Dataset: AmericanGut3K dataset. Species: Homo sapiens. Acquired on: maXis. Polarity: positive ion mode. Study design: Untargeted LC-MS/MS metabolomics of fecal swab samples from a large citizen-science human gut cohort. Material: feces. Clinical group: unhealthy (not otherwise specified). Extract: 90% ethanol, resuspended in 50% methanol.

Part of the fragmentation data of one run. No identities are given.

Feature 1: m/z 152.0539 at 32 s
LARGE (over 20%): 89.057; 152.054. MEDIUM (5 to 20%): 90.060; 108.040; 112.038; 115.033; 117.088; 127.987; 128.021; 129.998; 135.063; 139.038. SMALL (up to 5%): 94.063; 111.965; 128.983.

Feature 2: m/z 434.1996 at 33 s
LARGE (over 20%): 127.085; 153.107; 167.016; 169.094; 186.125; 207.007; 212.994; 258.194; 262.009; 275.065; 282.092; 288.112; 314.213; 323.153; 324.104; 324.159; 344.974; 346.130; 376.876; 390.193; 393.191; 417.165.

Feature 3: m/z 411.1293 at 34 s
LARGE (over 20%): 171.139; 179.993; 200.081; 208.058; 220.058; 229.002; 236.041; 244.070; 248.013; 257.003; 275.095; 292.988; 296.100; 309.094; 315.040; 364.981; 381.955; 383.771; 391.240; 395.099; 402.129; 411.134.

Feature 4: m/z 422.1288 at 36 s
LARGE (over 20%): 422.133. MEDIUM (5 to 20%): 117.059; 118.086; 128.069; 165.021; 172.038; 178.997; 192.073; 203.097; 212.982; 220.114; 229.130; 232.108; 242.071; 259.069; 273.112; 301.851; 305.123; 361.216; 388.175; 403.150; 403.237.

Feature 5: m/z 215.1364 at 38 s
LARGE (over 20%): 116.069; 215.137. MEDIUM (5 to 20%): 112.121; 118.066; 138.088; 168.047; 169.077; 192.996; 199.144.

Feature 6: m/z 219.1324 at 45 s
LARGE (over 20%): 86.098; 132.098; 173.127; 219.132. MEDIUM (5 to 20%): 105.031; 119.088; 126.089; 128.058; 128.095; 130.095; 135.084; 147.114; 155.993; 166.090; 167.021; 172.133; 172.857; 172.951; 195.007; 196.971; 201.119; 213.097.

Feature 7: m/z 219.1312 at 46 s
LARGE (over 20%): 86.095; 132.099; 173.125; 219.129. MEDIUM (5 to 20%): 87.097; 91.058; 128.060; 171.147; 172.045; 176.064; 176.942; 190.069; 191.064; 210.118. SMALL (up to 5%): 149.992; 154.065; 201.104; 201.128.

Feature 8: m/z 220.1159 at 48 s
LARGE (over 20%): 90.053; 132.099; 173.129; 220.117. MEDIUM (5 to 20%): 86.096; 116.028; 184.097; 201.118; 202.109; 203.108. SMALL (up to 5%): 103.077; 124.072; 132.045; 136.925; 174.110; 177.990; 196.971; 202.052; 203.174; 210.125; 211.016; 211.772.

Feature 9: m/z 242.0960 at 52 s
LARGE (over 20%): 242.098. MEDIUM (5 to 20%): 84.041; 110.069; 112.959; 177.987; 179.926; 197.127; 232.047; 236.870. SMALL (up to 5%): 83.059; 159.938; 177.967.

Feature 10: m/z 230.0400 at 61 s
LARGE (over 20%): 86.097; 114.913; 116.993; 128.942; 155.105; 182.956; 187.138; 203.935; 204.905; 211.934; 212.035; 230.041.

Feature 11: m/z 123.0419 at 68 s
LARGE (over 20%): 123.041. MEDIUM (5 to 20%): 100.108; 113.961; 117.017; 118.976.

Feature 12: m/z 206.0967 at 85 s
LARGE (over 20%): 146.057; 188.067. MEDIUM (5 to 20%): 117.055; 118.063; 132.076; 143.072; 144.075; 147.064; 159.089; 189.071. SMALL (up to 5%): 141.963; 171.063; 181.955; 187.925.

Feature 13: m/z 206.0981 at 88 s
LARGE (over 20%): 144.077; 146.058; 188.069. MEDIUM (5 to 20%): 118.061; 143.064; 159.090; 189.073. SMALL (up to 5%): 147.063; 170.060.

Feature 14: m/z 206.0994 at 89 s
LARGE (over 20%): 146.056; 188.068. MEDIUM (5 to 20%): 118.061; 132.079; 144.077; 159.088; 189.071.

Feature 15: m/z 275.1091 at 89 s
LARGE (over 20%): 275.110. MEDIUM (5 to 20%): 118.085; 124.002; 127.040; 129.099; 181.084; 182.986; 197.033; 200.907; 225.091; 257.160; 258.300; 259.113. SMALL (up to 5%): 163.058; 172.939; 174.097; 182.943; 234.948; 268.931; 273.218.

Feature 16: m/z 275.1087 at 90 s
LARGE (over 20%): 275.107. MEDIUM (5 to 20%): 92.052; 129.099; 157.086; 242.256; 246.987; 250.939; 257.130; 259.967; 266.946; 272.000. SMALL (up to 5%): 141.098; 147.028; 161.957; 198.958; 227.060; 231.081; 235.976; 239.229; 258.070; 259.108.

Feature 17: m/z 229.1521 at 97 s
LARGE (over 20%): 86.097; 116.067; 229.154. MEDIUM (5 to 20%): 97.988; 132.099; 148.080; 153.951; 163.932; 186.951; 187.977; 207.049; 215.043. SMALL (up to 5%): 101.003; 160.068; 181.944; 218.029.

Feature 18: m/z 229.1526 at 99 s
LARGE (over 20%): 86.094; 116.069; 229.153. MEDIUM (5 to 20%): 132.095; 146.960; 155.118; 156.111; 158.936; 181.948; 186.958; 204.833; 204.899.

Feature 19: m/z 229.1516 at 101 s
LARGE (over 20%): 86.093; 116.068; 229.152. MEDIUM (5 to 20%): 85.098; 116.043; 132.039; 134.943; 139.033; 159.969; 163.937; 164.971; 167.074; 183.027; 184.128; 210.991; 214.141.

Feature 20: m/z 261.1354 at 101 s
LARGE (over 20%): 89.022; 129.063; 129.848; 130.050; 141.082; 155.026; 158.899; 159.030; 160.073; 176.984; 179.938; 189.069; 200.126; 208.972; 214.936; 235.117; 236.993; 238.089; 243.057; 258.134.

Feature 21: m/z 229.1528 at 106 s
LARGE (over 20%): 86.094; 116.069; 229.151. MEDIUM (5 to 20%): 123.008; 125.958; 128.952; 146.165; 147.089; 181.952; 201.162. SMALL (up to 5%): 111.079; 177.984; 186.931; 195.065; 217.059.

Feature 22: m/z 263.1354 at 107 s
LARGE (over 20%): 261.129; 263.133.

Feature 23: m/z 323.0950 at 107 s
LARGE (over 20%): 163.027; 251.078; 277.095. MEDIUM (5 to 20%): 145.013; 161.010; 170.025; 181.039; 189.043; 190.045; 205.092; 207.031; 207.053; 217.797; 224.977; 225.061; 233.068; 246.144; 278.131; 283.273; 295.111; 299.982; 321.155.

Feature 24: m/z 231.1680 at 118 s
LARGE (over 20%): 132.100; 231.169. MEDIUM (5 to 20%): 104.052; 129.099; 131.074; 163.097; 166.108; 170.955; 171.098; 194.024; 208.856; 208.973; 210.954; 212.079; 212.972; 213.026; 214.034; 215.988.

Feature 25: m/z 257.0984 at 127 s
LARGE (over 20%): 257.097. MEDIUM (5 to 20%): 140.065; 196.080; 239.149. SMALL (up to 5%): 85.096; 122.056; 130.065; 134.058; 137.082; 157.012; 197.024; 197.095; 198.147; 203.022; 209.137; 230.056; 233.936; 235.951; 238.053; 239.114; 240.143.

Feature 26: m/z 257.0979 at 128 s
LARGE (over 20%): 257.095. MEDIUM (5 to 20%): 107.085; 123.034; 135.000; 137.076; 167.010; 175.003; 182.969; 195.047; 196.044; 196.990; 201.176; 202.866; 219.086; 225.033; 227.156; 239.151; 244.060; 251.945; 253.041. SMALL (up to 5%): 133.081.

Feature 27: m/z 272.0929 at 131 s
LARGE (over 20%): 185.030; 195.046; 237.057; 255.066. MEDIUM (5 to 20%): 86.095; 104.051; 135.037; 161.060; 167.014; 177.012; 185.059; 186.085; 196.049; 203.058; 207.093; 213.022; 214.023; 215.219; 225.068; 226.031; 227.112; 256.075.

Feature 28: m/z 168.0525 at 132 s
LARGE (over 20%): 84.957; 168.052. MEDIUM (5 to 20%): 139.048; 143.990; 148.057. SMALL (up to 5%): 113.030; 125.977; 126.042; 126.954; 126.984; 133.010; 135.047; 138.054; 144.967; 146.038; 153.035; 161.990; 163.020.

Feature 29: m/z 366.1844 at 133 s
LARGE (over 20%): 347.166. MEDIUM (5 to 20%): 93.065; 145.045; 149.008; 166.086; 175.099; 175.131; 201.087; 219.147; 228.971; 229.056; 247.142; 248.143; 253.143; 282.003; 302.093; 321.110; 327.182; 348.145; 348.173; 357.185; 360.929.

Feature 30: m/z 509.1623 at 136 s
LARGE (over 20%): 509.166. MEDIUM (5 to 20%): 179.018; 193.102; 243.144; 248.097; 251.077; 258.082; 269.153; 289.997; 305.167; 311.145; 327.204; 349.186; 367.144; 368.212; 386.998; 438.003; 448.024; 451.476; 454.423; 471.110; 490.552.

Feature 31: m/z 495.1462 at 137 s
LARGE (over 20%): 495.149. MEDIUM (5 to 20%): 170.088; 170.940; 215.093; 256.090; 283.269; 374.011; 374.176; 375.195; 478.193. SMALL (up to 5%): 79.053; 137.060; 170.046; 177.049; 187.148; 229.034; 243.167; 329.130; 385.090; 393.152; 436.025; 463.034.

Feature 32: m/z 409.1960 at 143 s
LARGE (over 20%): 200.134; 201.121; 230.139; 250.116; 257.189; 261.165; 323.197; 353.202; 365.150; 371.217; 372.228; 389.229; 391.196; 392.195; 407.184; 407.239. MEDIUM (5 to 20%): 120.076; 140.066; 183.124; 189.042; 321.286; 389.183.

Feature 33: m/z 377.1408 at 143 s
LARGE (over 20%): 377.143. MEDIUM (5 to 20%): 319.130. SMALL (up to 5%): 130.062; 149.057; 168.054; 181.055; 182.124; 183.079; 189.044; 197.072; 200.073; 200.124; 232.116; 245.106; 263.148; 283.138; 319.234; 321.122; 322.035; 323.192; 346.058; 347.077.

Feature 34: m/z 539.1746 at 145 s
LARGE (over 20%): 539.174. MEDIUM (5 to 20%): 140.065; 419.220; 437.229; 452.932. SMALL (up to 5%): 173.078; 196.060; 232.118; 236.060; 266.185; 299.313; 311.088; 319.053; 321.113; 343.141; 375.192; 384.986; 404.110; 404.683; 438.259; 523.254; 536.277.

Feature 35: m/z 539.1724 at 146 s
LARGE (over 20%): 539.169. MEDIUM (5 to 20%): 99.077; 140.070; 155.065; 182.957; 213.121; 255.054; 289.116; 292.113; 299.930; 343.139; 359.179; 367.197; 388.122; 391.070; 401.025; 419.223; 420.499; 437.235; 438.235; 439.240; 483.220.

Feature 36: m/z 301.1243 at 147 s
LARGE (over 20%): 301.124. MEDIUM (5 to 20%): 86.094; 144.099; 278.117. SMALL (up to 5%): 116.060; 130.089; 132.069; 139.031; 157.133; 158.927; 171.108; 179.030; 184.972; 185.109; 193.031; 195.087; 222.120; 230.939; 244.085; 254.081; 276.931; 283.103.

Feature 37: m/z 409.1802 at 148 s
LARGE (over 20%): 407.187; 409.183. SMALL (up to 5%): 349.186.

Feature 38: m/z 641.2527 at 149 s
LARGE (over 20%): 371.226. MEDIUM (5 to 20%): 89.057; 133.083; 156.009; 177.111; 271.029; 372.230.

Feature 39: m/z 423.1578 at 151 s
LARGE (over 20%): 363.160; 421.167; 423.158. MEDIUM (5 to 20%): 207.053. SMALL (up to 5%): 231.078; 358.226; 410.091.

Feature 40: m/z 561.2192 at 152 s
LARGE (over 20%): 481.263; 482.264. MEDIUM (5 to 20%): 116.066; 190.020; 196.061; 218.102; 293.009; 300.826; 309.110; 319.074; 330.235; 333.074; 348.079; 348.115; 356.117; 359.049; 388.046; 443.409; 476.299; 541.220; 558.254; 559.165.

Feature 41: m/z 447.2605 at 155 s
LARGE (over 20%): 89.058; 103.037; 133.082; 147.059; 177.108; 191.093; 411.220; 415.253; 429.236; 447.257. MEDIUM (5 to 20%): 131.066; 175.097; 201.115; 219.133; 235.117; 279.143; 315.103; 367.200; 371.233; 385.202; 412.217; 430.233.

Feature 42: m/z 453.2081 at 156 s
LARGE (over 20%): 451.214; 453.210. SMALL (up to 5%): 393.209.

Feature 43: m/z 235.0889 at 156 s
LARGE (over 20%): 89.057; 138.030; 147.035; 182.060; 183.077; 235.088. MEDIUM (5 to 20%): 132.023; 134.954; 137.962; 147.016; 155.046; 160.043; 161.064; 173.137; 177.136; 180.041; 193.062; 195.055; 205.014; 207.054; 210.026; 213.070.

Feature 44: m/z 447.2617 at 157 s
LARGE (over 20%): 89.058; 103.037; 133.083; 429.232; 430.237. MEDIUM (5 to 20%): 87.041; 147.062; 175.095; 177.111; 191.091; 235.115; 383.226; 393.205; 447.260. SMALL (up to 5%): 221.136; 411.221.

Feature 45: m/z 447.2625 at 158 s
LARGE (over 20%): 103.037; 429.232; 430.234. MEDIUM (5 to 20%): 89.057; 133.084; 147.062; 177.110; 191.089; 235.113; 383.226; 447.262. SMALL (up to 5%): 87.042; 221.138; 393.210; 431.238.

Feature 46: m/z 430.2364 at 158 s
LARGE (over 20%): 89.057; 133.084; 177.109; 415.252. MEDIUM (5 to 20%): 103.037; 221.136; 416.256.

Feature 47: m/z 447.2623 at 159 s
LARGE (over 20%): 89.058; 103.036; 133.083; 429.232; 430.236. MEDIUM (5 to 20%): 87.041; 131.068; 147.062; 175.094; 177.107; 393.210; 447.260. SMALL (up to 5%): 104.039; 191.091; 235.110; 341.176.

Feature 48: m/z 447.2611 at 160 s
LARGE (over 20%): 103.036; 133.084; 429.233; 430.238; 447.258. MEDIUM (5 to 20%): 89.056; 177.111; 221.134; 235.118; 383.236; 385.217; 393.204; 411.222; 431.242. SMALL (up to 5%): 134.084; 155.094; 199.146; 219.113; 265.166; 323.161.

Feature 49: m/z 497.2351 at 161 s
LARGE (over 20%): 495.239; 497.238.

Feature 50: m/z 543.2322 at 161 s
LARGE (over 20%): 497.226; 541.278. MEDIUM (5 to 20%): 189.041; 233.070; 251.080; 277.096; 453.206; 482.274; 498.229; 543.231. SMALL (up to 5%): 207.051.

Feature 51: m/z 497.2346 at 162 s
LARGE (over 20%): 495.240; 497.235.

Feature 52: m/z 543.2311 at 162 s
LARGE (over 20%): 497.226; 498.231; 541.284. MEDIUM (5 to 20%): 89.061; 163.029; 200.144; 207.052; 233.066; 251.078; 277.094; 303.109; 321.120; 409.176; 453.203; 499.232; 523.275; 543.233. SMALL (up to 5%): 228.136; 459.292.

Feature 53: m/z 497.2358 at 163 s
LARGE (over 20%): 495.241. MEDIUM (5 to 20%): 437.236; 497.234.

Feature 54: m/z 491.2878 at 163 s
LARGE (over 20%): 89.057; 103.037; 133.084; 473.259; 474.263. MEDIUM (5 to 20%): 87.041; 131.067; 147.063; 177.109; 191.089; 235.115; 437.236; 491.290. SMALL (up to 5%): 221.137; 427.252; 455.247.

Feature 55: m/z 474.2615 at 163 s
LARGE (over 20%): 89.057; 133.084; 459.279. MEDIUM (5 to 20%): 177.110; 221.136; 460.284.

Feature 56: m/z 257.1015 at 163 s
LARGE (over 20%): 139.052; 146.040; 147.037; 159.047; 160.044; 161.062; 168.050; 174.071; 178.998; 182.057; 196.085; 205.012; 205.089; 219.083; 223.024; 227.102; 233.068; 251.080; 257.101. MEDIUM (5 to 20%): 130.050; 163.024; 192.059.

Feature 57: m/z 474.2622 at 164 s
LARGE (over 20%): 89.057; 133.084; 459.279. MEDIUM (5 to 20%): 103.037; 177.110; 221.136; 460.282.

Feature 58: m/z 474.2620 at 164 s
LARGE (over 20%): 89.057; 133.084; 177.109; 459.279. MEDIUM (5 to 20%): 103.036; 221.136; 460.282.

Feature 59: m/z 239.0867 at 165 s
LARGE (over 20%): 180.048; 212.035; 222.054; 239.087. MEDIUM (5 to 20%): 84.082; 85.098; 86.093; 104.961; 123.023; 138.037; 149.938; 151.022; 152.016; 165.018; 165.059; 170.021; 171.027; 175.116; 184.038; 196.044; 207.095; 213.034.

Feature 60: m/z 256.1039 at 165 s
LARGE (over 20%): 205.093; 256.104. MEDIUM (5 to 20%): 113.027; 139.052; 141.015; 146.037; 147.034; 148.055; 160.110; 161.066; 162.067; 163.030; 166.075; 174.073; 178.994; 183.081; 184.075; 196.091; 208.150; 227.108; 234.097; 235.078.

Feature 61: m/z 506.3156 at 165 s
LARGE (over 20%): 89.057; 133.084; 177.109; 503.304; 504.305. MEDIUM (5 to 20%): 90.059; 91.060; 103.033; 131.067; 133.062; 134.086; 175.089; 178.111; 221.133; 239.153; 265.160; 283.172; 327.200; 415.247; 459.282; 487.247; 506.321.

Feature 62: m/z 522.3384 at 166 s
LARGE (over 20%): 89.057; 133.084; 177.110; 503.306; 504.309; 520.333. MEDIUM (5 to 20%): 221.136; 505.311; 522.338.

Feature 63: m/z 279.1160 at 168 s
LARGE (over 20%): 120.077; 147.036; 161.063; 204.070; 205.091; 249.036; 279.117. MEDIUM (5 to 20%): 84.078; 89.055; 133.097; 137.035; 138.031; 160.043; 182.062; 190.070; 191.080; 195.097; 206.018; 234.163; 236.994; 251.080; 257.099.
